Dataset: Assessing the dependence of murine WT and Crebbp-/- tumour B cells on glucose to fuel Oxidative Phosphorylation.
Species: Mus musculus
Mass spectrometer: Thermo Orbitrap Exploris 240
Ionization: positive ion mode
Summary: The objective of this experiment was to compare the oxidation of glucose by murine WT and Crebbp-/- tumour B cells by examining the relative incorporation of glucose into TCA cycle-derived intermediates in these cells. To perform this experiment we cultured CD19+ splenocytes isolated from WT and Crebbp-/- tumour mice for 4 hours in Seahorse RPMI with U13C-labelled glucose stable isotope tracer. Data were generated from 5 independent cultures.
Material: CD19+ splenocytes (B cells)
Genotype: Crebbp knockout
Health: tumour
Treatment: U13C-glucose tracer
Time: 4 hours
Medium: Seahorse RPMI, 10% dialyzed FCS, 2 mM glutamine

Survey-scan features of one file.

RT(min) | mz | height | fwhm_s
1.31 | 804.554 | 1.4e6 | 14
1.33 | 732.554 | 4.0e7 | 16
1.33 | 706.539 | 6.2e6 | 15
1.33 | 764.599 | 4.9e6 | 17
1.33 | 256.850 | 2.0e6 | 13
1.33 | 81.395 | 2.0e6 | 13
1.33 | 84.397 | 2.0e6 | 15
1.33 | 87.400 | 1.8e6 | 13
1.33 | 773.626 | 1.7e6 | 21
1.34 | 84.621 | 2.2e6 | 17
1.34 | 718.540 | 1.6e6 | 18
1.34 | 704.524 | 1.3e6 | 15
1.36 | 760.585 | 9.9e7 | 18
1.36 | 746.607 | 2.1e7 | 20
1.36 | 734.571 | 1.2e7 | 19
1.36 | 744.591 | 6.9e6 | 16
1.36 | 737.581 | 5.7e6 | 18
1.36 | 813.611 | 5.0e6 | 16
1.36 | 84.510 | 4.8e6 | 12
1.36 | 812.615 | 4.2e6 | 16
1.36 | 718.575 | 4.1e6 | 16
1.36 | 788.614 | 4.0e6 | 20
1.36 | 450.379 | 1.2e6 | 15
1.37 | 763.596 | 1.3e7 | 17
1.37 | 772.623 | 3.5e6 | 19
1.37 | 707.542 | 2.6e6 | 14
1.37 | 281.138 | 2.1e6 | 13
1.37 | 390.322 | 1.7e6 | 11
1.37 | 741.640 | 1.2e6 | 20
1.37 | 772.587 | 1.2e6 | 13
1.37 | 355.284 | 1.2e6 | 13
1.39 | 432.238 | 6.3e7 | 12
1.39 | 415.212 | 5.6e7 | 13
1.39 | 703.575 | 9.1e6 | 18
1.39 | 811.669 | 1.7e6 | 21
1.40 | 714.605 | 1.8e7 | 19
1.40 | 748.613 | 2.5e6 | 18
1.40 | 422.348 | 1.9e6 | 12
1.42 | 686.574 | 1.7e7 | 16
1.42 | 685.578 | 4.4e6 | 16
1.42 | 119.085 | 1.1e6 | 12
1.43 | 770.501 | 1.1e6 | 12
1.45 | 742.637 | 4.9e6 | 20
1.45 | 713.609 | 4.4e6 | 19
1.45 | 813.685 | 1.5e6 | 19
1.45 | 243.183 | 1.3e6 | 13
1.46 | 202.078 | 2.9e6 | 26
1.49 | 524.371 | 5.1e7 | 11
1.49 | 212.095 | 2.1e7 | 8
1.49 | 400.342 | 1.0e7 | 10
1.49 | 522.356 | 4.5e6 | 11
1.49 | 510.356 | 3.5e6 | 11
1.49 | 163.133 | 1.2e6 | 7
1.54 | 496.340 | 6.0e7 | 10
1.54 | 372.311 | 2.0e6 | 8
1.54 | 482.361 | 1.9e6 | 9
1.54 | 482.324 | 1.3e6 | 9
1.57 | 239.139 | 2.4e6 | 5
1.57 | 194.118 | 1.7e6 | 5
1.57 | 185.128 | 1.6e6 | 23
1.58 | 114.091 | 4.2e6 | 5
1.58 | 304.212 | 1.4e6 | 4
1.60 | 185.097 | 3.1e6 | 8
1.60 | 186.124 | 1.1e6 | 4
1.63 | 95.061 | 1.9e6 | 5
1.63 | 190.107 | 1.3e6 | 13
1.65 | 171.113 | 1.4e7 | 8
1.65 | 104.071 | 7.5e6 | 7
1.65 | 194.118 | 2.7e6 | 8
1.65 | 118.086 | 1.2e6 | 5
1.66 | 100.076 | 5.9e6 | 19
1.68 | 212.095 | 1.3e8 | 7
1.69 | 194.085 | 3.2e6 | 16
1.69 | 118.086 | 1.2e6 | 9
1.71 | 369.352 | 2.7e6 | 14
1.71 | 112.087 | 2.6e6 | 10
1.71 | 213.095 | 1.1e6 | 22
1.77 | 234.077 | 1.0e7 | 26
1.77 | 423.183 | 3.1e6 | 28
1.77 | 95.061 | 1.9e6 | 22
1.77 | 172.097 | 1.3e6 | 25
1.77 | 656.253 | 1.3e6 | 15
1.79 | 104.071 | 6.4e6 | 14
1.79 | 445.165 | 3.4e6 | 15
1.79 | 315.159 | 1.1e6 | 27
1.80 | 112.087 | 2.5e6 | 7
1.80 | 250.051 | 1.2e6 | 28
1.85 | 100.076 | 5.5e6 | 19
2.03 | 85.076 | 1.1e6 | 6
2.34 | 85.076 | 1.5e6 | 4
2.45 | 161.107 | 6.6e6 | 7
2.45 | 164.143 | 1.5e6 | 7
2.50 | 85.076 | 2.5e6 | 6
2.51 | 98.071 | 1.4e6 | 6
2.54 | 703.575 | 1.9e6 | 15
2.57 | 161.107 | 1.4e7 | 8
2.57 | 147.092 | 7.9e6 | 9
2.57 | 175.123 | 5.3e6 | 11
2.57 | 108.081 | 2.1e6 | 11
2.57 | 136.112 | 2.0e6 | 15
2.57 | 164.143 | 1.9e6 | 9
2.59 | 100.076 | 6.9e6 | 8
2.59 | 122.097 | 4.3e6 | 9
2.59 | 150.128 | 1.8e6 | 17
2.59 | 400.244 | 1.6e6 | 30
2.60 | 496.340 | 5.8e7 | 4
2.60 | 524.371 | 3.8e7 | 5
2.60 | 400.342 | 4.5e6 | 5
2.60 | 522.356 | 3.7e6 | 4
2.60 | 510.356 | 3.3e6 | 4
2.60 | 302.305 | 2.4e6 | 4
2.60 | 482.361 | 2.2e6 | 4
2.60 | 96.045 | 2.1e6 | 3
2.60 | 482.324 | 2.1e6 | 4
2.60 | 118.086 | 1.9e6 | 47
2.60 | 151.097 | 1.3e6 | 4
2.60 | 372.311 | 1.2e6 | 4
2.60 | 303.309 | 1.2e6 | 4
2.62 | 123.055 | 1.4e7 | 4
2.62 | 185.097 | 9.0e6 | 3
2.62 | 239.139 | 5.2e6 | 5
2.62 | 298.097 | 5.1e6 | 3
2.62 | 326.378 | 3.1e6 | 4
2.62 | 228.123 | 2.6e6 | 4
2.62 | 303.114 | 1.9e6 | 3
2.62 | 110.065 | 1.8e6 | 3
2.62 | 260.186 | 1.7e6 | 4
2.62 | 187.108 | 1.3e6 | 4
2.63 | 171.113 | 4.3e6 | 13
2.63 | 304.212 | 2.0e6 | 4
2.65 | 95.061 | 1.2e6 | 5
2.68 | 234.077 | 2.8e6 | 6
2.68 | 112.087 | 1.9e6 | 6
2.70 | 104.071 | 3.2e6 | 7
2.71 | 100.076 | 5.1e6 | 18
2.73 | 95.061 | 1.4e6 | 7
2.74 | 85.076 | 1.5e6 | 4
2.76 | 100.076 | 5.1e6 | 3
2.77 | 234.077 | 3.0e6 | 6
2.80 | 100.076 | 4.9e6 | 4
2.87 | 234.077 | 3.1e6 | 6
2.87 | 445.165 | 1.2e6 | 70
2.93 | 161.107 | 2.3e6 | 5
2.94 | 171.113 | 3.1e6 | 10
2.96 | 234.077 | 3.2e6 | 19
2.98 | 220.118 | 1.4e6 | 12
3.01 | 95.061 | 1.3e6 | 20
3.02 | 104.071 | 3.1e6 | 26
3.02 | 171.113 | 3.0e6 | 7
3.04 | 212.095 | 3.6e7 | 9
3.10 | 85.076 | 2.5e6 | 4
3.13 | 276.181 | 1.5e6 | 12
3.18 | 100.076 | 5.6e6 | 7
3.18 | 161.107 | 2.4e6 | 14
3.21 | 212.095 | 3.6e7 | 10
3.21 | 104.071 | 3.3e6 | 10
3.23 | 161.107 | 2.4e6 | 6
3.32 | 100.076 | 5.8e6 | 9
3.35 | 212.095 | 3.5e7 | 10
3.35 | 98.071 | 1.7e6 | 4
3.38 | 104.071 | 2.9e6 | 5
3.38 | 85.076 | 1.4e6 | 6
3.41 | 171.113 | 3.2e6 | 22
3.46 | 104.071 | 3.3e6 | 9
3.48 | 171.113 | 3.4e6 | 4
3.48 | 218.139 | 3.1e6 | 7
3.52 | 171.113 | 3.4e6 | 8
3.57 | 212.095 | 3.6e7 | 7
3.57 | 100.076 | 5.8e6 | 5
3.60 | 104.071 | 3.2e6 | 5
3.62 | 161.107 | 2.5e6 | 21
3.63 | 100.076 | 5.7e6 | 11
3.65 | 212.095 | 3.7e7 | 10
3.66 | 166.086 | 5.1e6 | 12
3.73 | 104.071 | 3.2e6 | 8
3.74 | 171.113 | 3.4e6 | 8
3.79 | 104.071 | 3.1e6 | 3
3.82 | 100.076 | 5.8e6 | 20
3.83 | 104.071 | 3.1e6 | 4
3.90 | 104.071 | 3.3e6 | 8
3.91 | 171.113 | 3.4e6 | 14
3.91 | 85.076 | 1.2e6 | 5
3.98 | 212.095 | 3.5e7 | 14
4.02 | 175.123 | 1.4e6 | 31
4.04 | 161.107 | 2.6e6 | 104
4.05 | 171.113 | 3.7e6 | 5
4.07 | 239.106 | 2.1e7 | 16
4.07 | 450.194 | 5.6e6 | 15
4.07 | 342.169 | 1.4e6 | 16
4.08 | 100.076 | 5.9e6 | 7
4.08 | 477.205 | 1.6e6 | 12
4.10 | 261.088 | 1.7e6 | 19
4.18 | 118.086 | 2.5e6 | 9
4.22 | 132.102 | 5.4e6 | 7
4.24 | 171.113 | 3.6e6 | 18
4.29 | 118.086 | 5.9e6 | 7
4.29 | 214.091 | 2.1e6 | 118
4.30 | 212.095 | 4.4e7 | 29
4.30 | 132.102 | 8.7e6 | 16
4.33 | 100.076 | 5.8e6 | 4
4.35 | 104.071 | 3.2e6 | 14
4.36 | 118.086 | 8.7e6 | 3
4.36 | 112.087 | 1.6e6 | 49
4.39 | 100.076 | 6.0e6 | 7
4.41 | 118.086 | 1.2e7 | 4
4.41 | 104.071 | 3.2e6 | 4
4.42 | 171.113 | 3.6e6 | 7
4.47 | 100.076 | 5.9e6 | 13
4.47 | 104.071 | 3.4e6 | 12
4.47 | 175.123 | 1.3e6 | 11
4.49 | 118.086 | 1.7e7 | 3
4.50 | 171.113 | 3.6e6 | 9
4.52 | 204.123 | 1.1e8 | 15
4.53 | 85.076 | 1.5e6 | 3
4.53 | 112.087 | 1.5e6 | 11
4.53 | 98.071 | 1.2e6 | 4
4.55 | 204.127 | 1.4e6 | 7
4.61 | 118.086 | 5.1e7 | 9
4.69 | 118.086 | 5.7e7 | 10
4.69 | 100.076 | 5.4e6 | 4
4.71 | 132.102 | 9.8e6 | 10
4.72 | 86.097 | 2.0e6 | 7
4.77 | 100.076 | 5.5e6 | 7
4.77 | 171.113 | 3.6e6 | 10
4.77 | 95.061 | 1.1e6 | 21
4.78 | 212.095 | 3.9e7 | 10
4.83 | 212.095 | 3.8e7 | 4
4.85 | 104.071 | 3.3e6 | 14
4.85 | 150.058 | 2.3e6 | 4
4.86 | 85.076 | 2.6e6 | 3
4.86 | 103.087 | 1.7e6 | 3
4.92 | 100.076 | 5.6e6 | 8
4.94 | 150.058 | 3.9e6 | 10
4.96 | 104.071 | 3.6e6 | 8
4.99 | 212.095 | 3.9e7 | 8
4.99 | 171.113 | 3.9e6 | 8
5.03 | 248.149 | 7.6e6 | 16
5.03 | 98.071 | 1.2e6 | 4
5.03 | 85.076 | 1.1e6 | 5
5.05 | 212.095 | 3.9e7 | 6
5.11 | 100.076 | 5.6e6 | 11
5.19 | 212.095 | 4.1e7 | 7
5.19 | 188.071 | 1.9e6 | 7
5.21 | 205.097 | 2.7e6 | 13
5.22 | 171.113 | 4.6e6 | 15
5.28 | 100.076 | 5.5e6 | 17
5.28 | 175.123 | 1.1e6 | 87
5.30 | 104.071 | 4.5e6 | 11
5.49 | 212.095 | 4.8e7 | 19
5.50 | 104.071 | 4.8e6 | 6
5.50 | 126.137 | 2.2e6 | 4
5.55 | 104.071 | 5.1e6 | 8
5.56 | 171.113 | 4.9e6 | 8
5.56 | 126.137 | 4.5e6 | 4
5.56 | 423.183 | 2.3e6 | 201
5.58 | 100.076 | 5.4e6 | 9
5.61 | 95.061 | 1.4e6 | 36
5.61 | 194.085 | 1.3e6 | 16
5.64 | 104.071 | 4.2e6 | 7
5.66 | 126.137 | 1.5e7 | 4
5.69 | 100.076 | 5.0e6 | 9
5.70 | 80.131 | 5.8e6 | 5
5.75 | 118.086 | 3.4e6 | 9
5.77 | 171.113 | 5.4e6 | 9
5.77 | 234.077 | 3.2e6 | 181
5.77 | 116.071 | 3.0e6 | 4
5.77 | 194.085 | 2.6e6 | 9
5.78 | 212.095 | 8.6e7 | 21
5.78 | 126.137 | 4.9e7 | 10
5.78 | 214.091 | 4.0e6 | 64
5.80 | 80.131 | 9.6e6 | 6
5.80 | 161.107 | 1.7e6 | 7
5.80 | 125.130 | 1.4e6 | 7
5.80 | 95.061 | 1.3e6 | 3
5.84 | 161.108 | 1.5e6 | 6
5.86 | 126.137 | 4.4e7 | 7
5.91 | 212.095 | 8.2e7 | 12
5.91 | 116.071 | 2.4e7 | 5
5.91 | 171.113 | 6.1e6 | 17
5.91 | 112.087 | 2.5e6 | 84
5.91 | 95.061 | 1.9e6 | 15
5.91 | 204.123 | 1.4e6 | 3
5.98 | 70.065 | 2.2e6 | 4
6.01 | 116.071 | 1.1e8 | 4
6.01 | 100.076 | 5.5e6 | 16
6.05 | 116.071 | 1.5e8 | 8
6.05 | 70.065 | 3.8e6 | 6
6.06 | 116.071 | 1.5e8 | 4
6.08 | 327.159 | 7.3e6 | 20
6.09 | 116.071 | 1.5e8 | 6
6.11 | 112.087 | 1.7e6 | 8
6.15 | 95.061 | 1.3e6 | 6
6.20 | 212.095 | 5.6e7 | 7
6.23 | 171.113 | 4.7e6 | 10
6.23 | 112.087 | 2.1e6 | 9
6.23 | 95.061 | 1.6e6 | 7
6.23 | 194.085 | 1.5e6 | 25
6.23 | 445.165 | 1.3e6 | 117
6.23 | 118.086 | 1.1e6 | 6
6.26 | 100.076 | 5.4e6 | 8
6.26 | 234.077 | 2.9e6 | 9
6.28 | 116.071 | 7.3e6 | 7
6.31 | 171.113 | 4.0e6 | 6
6.31 | 112.087 | 1.1e6 | 7
6.34 | 212.095 | 7.0e7 | 8
6.34 | 160.133 | 2.4e6 | 7
6.34 | 161.107 | 1.5e6 | 27
6.37 | 182.081 | 3.8e6 | 4
6.40 | 100.076 | 5.4e6 | 18
6.40 | 182.081 | 4.0e6 | 7
6.40 | 122.081 | 1.7e6 | 9
6.46 | 104.071 | 1.1e6 | 6
6.53 | 162.112 | 2.4e7 | 10
6.53 | 163.116 | 1.9e6 | 10
6.53 | 161.107 | 1.3e6 | 28
6.54 | 171.113 | 2.9e6 | 6
6.60 | 160.133 | 1.2e7 | 7
6.60 | 161.137 | 1.2e6 | 10
6.62 | 146.118 | 1.1e6 | 8
6.67 | 100.076 | 5.3e6 | 11
6.70 | 713.067 | 1.3e7 | 15
6.70 | 711.070 | 1.1e7 | 15
6.70 | 717.061 | 6.3e6 | 15
6.70 | 709.073 | 5.9e6 | 15
6.70 | 177.044 | 2.4e6 | 14
6.70 | 179.041 | 2.1e6 | 15
6.70 | 336.053 | 1.5e6 | 15
6.70 | 707.076 | 1.4e6 | 13
6.71 | 338.050 | 3.2e6 | 15
6.71 | 340.047 | 2.6e6 | 14
6.71 | 285.047 | 1.9e6 | 14
6.71 | 287.044 | 1.1e6 | 14
6.74 | 171.113 | 2.7e6 | 9
6.76 | 100.076 | 5.3e6 | 6
6.82 | 100.076 | 5.3e6 | 6
6.82 | 194.118 | 1.7e6 | 10
6.85 | 104.071 | 3.0e6 | 6
6.86 | 212.095 | 7.3e7 | 35
6.86 | 118.086 | 1.1e6 | 7
6.88 | 100.076 | 5.3e6 | 7
6.88 | 194.118 | 1.8e6 | 6
6.91 | 95.061 | 1.3e6 | 7
6.93 | 171.113 | 3.9e6 | 11
6.93 | 234.077 | 3.6e6 | 10
6.93 | 112.087 | 1.8e6 | 10
6.94 | 161.107 | 1.1e6 | 4
7.00 | 104.071 | 5.8e6 | 9
7.02 | 212.095 | 1.0e8 | 6
7.02 | 171.113 | 5.1e6 | 9
7.02 | 194.118 | 2.6e6 | 33
7.02 | 112.087 | 2.2e6 | 46
7.02 | 194.085 | 1.7e6 | 14
7.02 | 95.061 | 1.6e6 | 6
7.02 | 118.086 | 1.4e6 | 12
7.11 | 146.118 | 2.9e6 | 7
7.13 | 212.095 | 7.8e7 | 7
7.14 | 120.066 | 5.7e6 | 4
7.16 | 146.118 | 3.2e6 | 8
7.16 | 315.159 | 1.2e6 | 33
7.17 | 423.183 | 2.9e6 | 35
7.21 | 212.095 | 8.5e7 | 11
7.21 | 234.077 | 9.9e6 | 20
7.21 | 120.066 | 7.7e6 | 8
7.21 | 445.165 | 3.4e6 | 27
7.21 | 250.051 | 1.1e6 | 21
7.27 | 171.113 | 4.3e6 | 13
7.28 | 104.071 | 6.5e6 | 7
7.31 | 132.066 | 3.1e6 | 3
7.33 | 104.071 | 6.2e6 | 22
7.33 | 126.022 | 2.0e6 | 3
7.35 | 171.113 | 4.1e6 | 6
7.36 | 132.066 | 1.6e7 | 3
7.38 | 100.076 | 5.5e6 | 7
7.41 | 100.076 | 5.0e6 | 6
7.42 | 132.066 | 4.4e7 | 4
7.42 | 126.022 | 1.4e7 | 5
7.44 | 212.095 | 9.1e7 | 19
7.44 | 343.153 | 6.8e6 | 9
7.44 | 251.037 | 2.5e6 | 10
7.44 | 133.069 | 2.4e6 | 8
7.44 | 86.060 | 1.6e6 | 9
7.44 | 93.065 | 1.6e6 | 3
7.44 | 501.066 | 1.2e6 | 8
7.47 | 95.061 | 1.4e6 | 12
7.48 | 126.022 | 1.5e7 | 11
7.48 | 171.113 | 3.6e6 | 5
7.48 | 194.085 | 1.5e6 | 41
7.50 | 93.065 | 6.7e6 | 5
7.50 | 258.110 | 5.9e6 | 9
7.50 | 90.055 | 3.4e6 | 6
7.53 | 100.076 | 5.3e6 | 11
7.53 | 171.113 | 3.8e6 | 9
7.53 | 90.055 | 3.6e6 | 6
7.53 | 156.077 | 2.4e6 | 6
7.55 | 133.080 | 2.6e6 | 8
7.55 | 194.118 | 1.6e6 | 9
7.56 | 132.077 | 6.1e7 | 8
7.62 | 234.077 | 7.0e6 | 23
7.62 | 156.077 | 3.0e6 | 7
7.65 | 147.076 | 1.6e6 | 3
